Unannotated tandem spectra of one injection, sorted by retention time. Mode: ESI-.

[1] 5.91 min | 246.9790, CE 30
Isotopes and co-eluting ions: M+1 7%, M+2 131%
mass                  relative abundance
===========================================
59.0141               100

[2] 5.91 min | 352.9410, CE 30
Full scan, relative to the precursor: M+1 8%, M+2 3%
mass                  relative abundance
===========================================
188.9377              100
270.9355              7

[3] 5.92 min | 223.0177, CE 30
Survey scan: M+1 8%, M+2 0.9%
mass                  relative abundance
===========================================
59.0141               100

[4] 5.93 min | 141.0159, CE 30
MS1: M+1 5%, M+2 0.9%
mass                  relative abundance
===========================================
59.0152               100

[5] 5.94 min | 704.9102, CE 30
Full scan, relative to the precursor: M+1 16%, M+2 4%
mass                  relative abundance
===========================================
540.9103              100
458.9069              30
622.9062              13
141.0141              9
376.9039              4
622.9253              4

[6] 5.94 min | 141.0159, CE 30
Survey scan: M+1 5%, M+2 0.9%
mass                  relative abundance
===========================================
59.0153               100

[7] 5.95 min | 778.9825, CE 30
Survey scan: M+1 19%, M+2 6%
mass                  relative abundance
===========================================
532.9785              100
614.9880              73
410.9838              56
450.9778              21
492.9862              20
696.9850              13
328.9771              12
368.9734              10
574.9892              10
141.0170              5
598.9413              5
286.9731              3

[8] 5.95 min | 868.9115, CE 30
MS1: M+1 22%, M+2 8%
mass                  relative abundance
===========================================
704.9069              100
786.9099              94
622.9105              56
704.9275              55
141.0138              33
702.6765              8
540.9167              8
724.8441              6
680.9557              6
622.8699              6
868.9155              5
458.9072              5
704.9967              5
540.9004              4

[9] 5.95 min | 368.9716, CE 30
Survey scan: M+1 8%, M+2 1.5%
mass                  relative abundance
===========================================
204.9696              100
59.0152               20
141.0161              10
246.9836              4
186.9602              3

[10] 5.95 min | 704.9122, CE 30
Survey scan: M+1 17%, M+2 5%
mass                  relative abundance
===========================================
540.9094              100
458.9024              42
622.9083              18
141.0169              12
376.9038              8
458.9413              4

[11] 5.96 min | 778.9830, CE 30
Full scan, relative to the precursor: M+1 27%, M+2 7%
mass                  relative abundance
===========================================
532.9796              100
614.9775              76
410.9829              46
492.9815              22
450.9765              22
328.9803              15
368.9716              15
696.9745              12
574.9850              12
697.0080              5
656.9821              5
598.9540              4
434.9492              4
141.0162              3

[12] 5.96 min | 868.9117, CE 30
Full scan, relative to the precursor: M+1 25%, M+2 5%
mass                  relative abundance
===========================================
704.9150              100
786.9282              36
622.9062              31
141.0162              14
540.9090              12
458.8987              5
868.9053              4
575.0045              4
540.8885              4
410.9745              3

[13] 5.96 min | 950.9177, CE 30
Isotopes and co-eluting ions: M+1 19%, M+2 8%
mass                  relative abundance
===========================================
786.9210              100
868.9197              95
704.9185              38
141.0157              30
704.9473              6
622.8939              6
622.9171              5
540.9222              4
704.8818              4

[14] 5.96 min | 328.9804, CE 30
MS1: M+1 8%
mass                  relative abundance
===========================================
141.0171              100
59.0149               55
164.9801              6
246.9825              5

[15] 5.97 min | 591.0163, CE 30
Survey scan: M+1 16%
mass                  relative abundance
===========================================
141.0161              100
223.0174              48
305.0183              30
345.0135              22
263.0093              22
246.9788              5
328.9819              4

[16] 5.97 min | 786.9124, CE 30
mass                  relative abundance
===========================================
622.9128              100
540.9124              58
704.9210              45
141.0156              17
458.9071              16
704.8826              4
305.0237              4

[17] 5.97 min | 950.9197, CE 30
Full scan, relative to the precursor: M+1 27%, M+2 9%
mass                  relative abundance
===========================================
786.9218              100
868.9150              98
704.9202              31
141.0157              21
622.9189              17
950.9085              7
540.9164              6

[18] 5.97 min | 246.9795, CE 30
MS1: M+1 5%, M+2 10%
mass                  relative abundance
===========================================
59.0145               100
141.0174              3

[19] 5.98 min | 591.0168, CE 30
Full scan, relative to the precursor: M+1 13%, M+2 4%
mass                  relative abundance
===========================================
141.0153              100
223.0190              46
263.0116              29
345.0113              22
305.0189              19
328.9814              7
246.9776              5

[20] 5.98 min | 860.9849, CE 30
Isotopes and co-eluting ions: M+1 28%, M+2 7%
mass                  relative abundance
===========================================
614.9863              100
696.9848              51
532.9742              39
410.9824              21
574.9804              15
778.9882              15
450.9790              12
492.9831              10
739.0117              8
656.9693              8
141.0155              8
575.0015              5
533.0054              5
493.0088              4
678.9566              4
778.9346              3

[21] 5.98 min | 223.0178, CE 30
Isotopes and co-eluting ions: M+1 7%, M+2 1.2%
mass                  relative abundance
===========================================
59.0153               100

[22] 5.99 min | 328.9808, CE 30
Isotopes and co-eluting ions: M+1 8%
mass                  relative abundance
===========================================
141.0154              100
59.0140               57
164.9744              8
246.9785              5

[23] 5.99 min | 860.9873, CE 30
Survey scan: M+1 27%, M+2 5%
mass                  relative abundance
===========================================
614.9821              100
696.9847              74
532.9805              52
492.9836              19
410.9777              17
778.9861              12
657.0001              11
574.9882              11
141.0161              10
450.9725              9
328.9779              4
469.0285              4

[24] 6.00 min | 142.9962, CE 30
mass                  relative abundance
===========================================
59.0148               100
61.0199               6
60.9939               5

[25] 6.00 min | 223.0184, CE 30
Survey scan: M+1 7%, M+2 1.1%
mass                  relative abundance
===========================================
59.0147               100

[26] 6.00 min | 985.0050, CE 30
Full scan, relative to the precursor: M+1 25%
mass                  relative abundance
===========================================
738.9952              100
821.0020              81
656.9909              69
574.9863              25
903.0187              14
492.9904              9
410.9836              9
902.9684              4

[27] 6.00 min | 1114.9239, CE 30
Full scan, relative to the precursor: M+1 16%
mass                  relative abundance
===========================================
1032.9187             100
950.9302              55
1114.9203             33
141.0151              26
868.9149              15
991.9456              10
1073.9287             9
1032.9904             7
786.8865              5
1073.9662             3

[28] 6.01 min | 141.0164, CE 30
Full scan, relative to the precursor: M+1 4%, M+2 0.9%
mass                  relative abundance
===========================================
59.0154               100

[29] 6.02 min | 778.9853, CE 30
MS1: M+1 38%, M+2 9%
mass                  relative abundance
===========================================
532.9809              100
410.9818              73
614.9800              60
450.9756              44
492.9909              29
574.9889              13
368.9701              13
328.9817              11
696.9794              9

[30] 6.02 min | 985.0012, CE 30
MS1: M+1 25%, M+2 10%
mass                  relative abundance
===========================================
738.9996              100
821.0027              68
656.9921              57
574.9943              19
903.0142              10
902.9846              6
492.9868              6
410.9880              5

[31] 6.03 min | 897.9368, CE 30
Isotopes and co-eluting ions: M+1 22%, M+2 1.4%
mass                  relative abundance
===========================================
141.0156              100
815.9944              9
59.0122               7
834.8502              5
680.9520              5
223.0191              3

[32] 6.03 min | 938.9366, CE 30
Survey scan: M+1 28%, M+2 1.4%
mass                  relative abundance
===========================================
141.0160              100
734.9402              16
816.9420              15
739.0197              7
59.0148               5
305.0120              5
630.9566              5

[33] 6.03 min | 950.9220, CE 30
mass                  relative abundance
===========================================
786.9142              100
868.9216              90
141.0154              35
704.9080              28
950.9338              16
622.9124              15
704.9396              9
540.9102              5
59.0161               3

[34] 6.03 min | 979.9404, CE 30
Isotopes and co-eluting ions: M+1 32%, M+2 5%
mass                  relative abundance
===========================================
141.0158              100
897.9586              9
59.0146               9
142.0162              8
305.0071              6
223.0110              4

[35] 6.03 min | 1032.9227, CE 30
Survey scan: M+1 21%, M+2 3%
mass                  relative abundance
===========================================
950.9317              100
868.9188              84
141.0159              33
786.9137              31
1032.9199             22
622.9149              7
786.8837              5
704.9362              4
223.0152              4
991.9125              4
704.8871              3
704.9174              3
869.4157              3

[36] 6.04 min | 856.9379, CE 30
mass                  relative abundance
===========================================
141.0175              100
630.9536              22
734.9452              14
652.9256              13
223.0195              13
59.0145               6
59.0186               4

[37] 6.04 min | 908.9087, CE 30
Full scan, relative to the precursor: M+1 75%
mass                  relative abundance
===========================================
744.9062              100
826.9044              50
764.9714              25
826.9389              24
786.9175              19
802.9542              18
141.0169              17
720.9308              16
662.9272              15
786.9615              14
638.9464              12
720.9576              11
682.9512              11
600.9608              10
662.9004              10
802.9053              10
704.9163              9
682.9365              9

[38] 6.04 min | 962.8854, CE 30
mass                  relative abundance
===========================================
141.0166              100
635.0145              62
717.0052              38
634.0471              26
856.9402              13
305.0260              9
670.3477              9
900.9152              7
716.9729              6
59.0146               6
470.0194              5
143.0187              4
142.0236              4

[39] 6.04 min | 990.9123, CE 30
mass                  relative abundance
===========================================
826.9116              100
908.9050              65
826.9346              35
868.9210              24
662.9085              21
990.9265              16
908.9485              15
868.9608              15
141.0178              14
929.0144              12
720.9624              12
908.8719              12
744.9128              10
887.0128              9
786.8880              9
890.9353              6
884.9765              6
786.9254              6

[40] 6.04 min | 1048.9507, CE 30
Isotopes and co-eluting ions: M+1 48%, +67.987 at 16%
mass                  relative abundance
===========================================
966.9592              100
884.9584              78
802.9367              62
1048.9515             29
720.9465              22
141.0138              7
720.9768              6

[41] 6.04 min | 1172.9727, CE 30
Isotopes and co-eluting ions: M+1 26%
mass                  relative abundance
===========================================
1008.9665             100
1090.9781             72
926.9617              42
1172.9625             40
1090.9213             14
844.9344              13
1008.9029             8
680.9229              6
762.9446              5

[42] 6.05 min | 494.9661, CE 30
mass                  relative abundance
===========================================
286.9711              100
246.9792              66
204.9685              29
141.0153              12
328.9805              10
458.9044              7
248.9830              6
368.9760              5
330.9809              3
249.0440              3
59.0139               3

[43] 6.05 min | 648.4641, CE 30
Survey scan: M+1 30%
mass                  relative abundance
===========================================
141.0149              100
484.8719              42
440.8661              36
522.8737              26
59.0126               21
484.8967              21
646.8905              15
622.8971              14
522.8471              7
223.0258              6
440.8293              4
156.0244              4

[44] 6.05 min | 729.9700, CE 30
mass                  relative abundance
===========================================
141.0138              100
482.8721              36
647.8956              21
305.0207              18
564.8806              15
647.8563              11
320.0233              4
320.0434              4
59.0152               3

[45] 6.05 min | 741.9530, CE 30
mass                  relative abundance
===========================================
141.0152              100
411.9895              80
533.9842              73
597.9717              70
410.9883              69
615.9905              69
451.9798              43
450.9690              37
515.9687              30
493.9858              24
492.9877              22
614.9657              20
532.9844              18
679.9786              17
368.9725              17
597.9374              16
328.9844              12
434.9463              12

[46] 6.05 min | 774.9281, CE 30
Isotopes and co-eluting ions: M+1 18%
mass                  relative abundance
===========================================
141.0154              100
548.9649              17
630.9626              11
447.0357              8
712.9632              7
283.0251              6
223.0159              5
630.9894              4

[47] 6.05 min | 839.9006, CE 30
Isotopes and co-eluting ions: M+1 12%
mass                  relative abundance
===========================================
141.0146              100
511.9689              58
675.9939              19
143.0178              18
59.0126               17

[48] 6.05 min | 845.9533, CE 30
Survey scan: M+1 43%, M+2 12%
mass                  relative abundance
===========================================
599.9486              100
681.9621              67
598.9490              40
681.9365              34
141.0157              33
680.9597              31
599.9668              29
763.9463              11
763.9713              10
305.0244              8
59.0146               8
516.9485              8
434.9504              7
764.0031              6
598.9226              6
143.0195              6
223.0132              4
682.0054              3

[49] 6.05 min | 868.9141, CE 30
mass                  relative abundance
===========================================
704.9086              100
786.9072              49
704.9359              45
622.9063              27
786.9452              19
540.9210              12
141.0164              12
458.9234              10
868.9133              9
786.8792              5
622.8848              3

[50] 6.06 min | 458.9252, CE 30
mass                  relative abundance
===========================================
294.9020              100
376.9032              20
188.9394              3

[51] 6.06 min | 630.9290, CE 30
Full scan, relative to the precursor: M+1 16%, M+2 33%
mass                  relative abundance
===========================================
141.0150              100
434.9438              48
59.0139               21

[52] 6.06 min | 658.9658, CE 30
mass                  relative abundance
===========================================
410.9843              100
328.9797              67
368.9739              50
450.9745              45
532.9819              15
286.9704              9
246.9786              7
492.9852              7
141.0162              6
330.9869              5
494.9612              5
434.9416              5
552.8941              4
412.9380              3
532.9501              3

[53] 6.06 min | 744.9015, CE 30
mass                  relative abundance
===========================================
556.9417              100
580.8997              91
638.9435              42
662.9053              30
474.9354              24
141.0149              21
498.8965              20
519.0194              18
458.9024              17
518.9639              15
601.0198              15
540.9194              13
516.9279              12
556.9807              11
437.0199              10
516.9725              7
416.8975              6
59.0159               6

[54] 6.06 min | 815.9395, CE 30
mass                  relative abundance
===========================================
141.0177              100

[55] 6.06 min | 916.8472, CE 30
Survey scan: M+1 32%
mass                  relative abundance
===========================================
834.8553              100
670.8345              52
752.8589              36
141.0154              31
834.8301              13
916.8434              9
750.4398              4

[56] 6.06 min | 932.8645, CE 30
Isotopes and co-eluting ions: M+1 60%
mass                  relative abundance
===========================================
850.8593              100
768.8602              89
686.9048              53
826.9265              35
141.0131              31
768.8815              28
788.9778              23
728.8489              22
744.8922              17

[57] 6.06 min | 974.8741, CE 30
mass                  relative abundance
===========================================
892.8784              100
810.8854              77
728.8758              37
892.8423              22
851.9106              16
141.0156              10
646.8763              5
141.0207              4

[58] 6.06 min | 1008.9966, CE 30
mass                  relative abundance
===========================================
926.9456              100
844.9688              89
141.0168              60
762.9478              36
844.9547              25
844.9975              13

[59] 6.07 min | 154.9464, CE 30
mass                  relative abundance
===========================================
59.0141               100
136.9358              10
76.9698               4

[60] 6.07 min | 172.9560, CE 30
mass                  relative abundance
===========================================
136.9357              100
76.9700               9
154.9454              7

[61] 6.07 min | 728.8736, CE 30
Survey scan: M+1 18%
mass                  relative abundance
===========================================
564.8654              100
646.8738              64
482.8670              16
400.8602              13
482.8770              13
141.0170              12
542.9698              12
482.8578              11
666.7712              10
482.9009              9

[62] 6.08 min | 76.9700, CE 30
mass                  relative abundance
===========================================
59.9680               100
76.9714               38

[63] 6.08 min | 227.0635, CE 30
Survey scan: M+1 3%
mass                  relative abundance
===========================================
59.0134               100
127.0518              9
99.0055               7
56.9960               7
145.0617              5
109.0394              3

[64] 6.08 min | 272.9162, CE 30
mass                  relative abundance
===========================================
188.9379              100
82.9758               8
167.0408              6
150.0200              6
167.0505              5

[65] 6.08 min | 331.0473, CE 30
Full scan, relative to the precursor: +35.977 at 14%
mass                  relative abundance
===========================================
204.9699              100
59.0136               89
167.0426              39
141.0158              20
186.9592              14
99.0060               8
143.0229              6
246.9767              5
150.0139              5
248.9802              5
249.0378              4

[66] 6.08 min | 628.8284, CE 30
mass                  relative abundance
===========================================
546.8240              100
546.7971              28
506.8334              26
566.9303              9
506.8080              8
522.8632              6
400.8503              5

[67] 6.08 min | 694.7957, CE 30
mass                  relative abundance
===========================================
612.8058              100
570.9419              7
612.7691              5

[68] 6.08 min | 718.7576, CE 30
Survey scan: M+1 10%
mass                  relative abundance
===========================================
718.7657              100
532.9873              10
410.9828              8
141.0156              3
612.8010              3
612.8392              3
532.9614              1
450.9693              1

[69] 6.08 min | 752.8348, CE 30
mass                  relative abundance
===========================================
670.8198              100
588.8498              33
522.8632              21

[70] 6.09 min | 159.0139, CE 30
mass                  relative abundance
===========================================
59.0154               100

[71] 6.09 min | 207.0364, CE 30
mass                  relative abundance
===========================================
82.9733               100
150.0154              70
167.0455              59
72.9936               39
119.0345              25
59.9846               18
42.0001               15
56.9961               14
82.9879               14
128.0404              9

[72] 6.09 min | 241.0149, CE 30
mass                  relative abundance
===========================================
114.9701              100
59.0143               96
159.0112              55
115.0217              47
158.9596              40
99.0072               17
140.9995              14

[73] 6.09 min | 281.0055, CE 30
mass                  relative abundance
===========================================
117.0030              100
59.0152               76
198.9474              70
116.9493              67
180.9586              66
117.0131              13
89.0249               12

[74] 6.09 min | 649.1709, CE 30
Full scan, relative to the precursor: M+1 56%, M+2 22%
mass                  relative abundance
===========================================
649.1671              100
484.9333              13
522.8455              11
504.8497              7
440.8632              7
566.9387              3
141.0161              3

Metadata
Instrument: ABI Sciex 6600 TripleTOF
Preparation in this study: Frozen holobiont ground, extracted with methanol/acetonitrile/water (2:2:1), dried, reconstituted in acetonitrile/water; HILIC (BEH Amide) LC-MS/MS on TripleTOF 6600, IDA, positive and negative modes.
Sample: run type: pooled QC; method: HILIC, negative mode; sample source: holobiont; material: Holobiont; chromatography: HILIC; ACQUITY UPLC BEH Amide (100 x 2.1mm,1.7um)
Project: Lineage-Specific Thermal Tolerance Mechanisms in Stony and Soft Corals: Insights from Photophysiology and Metabolomics
Accession: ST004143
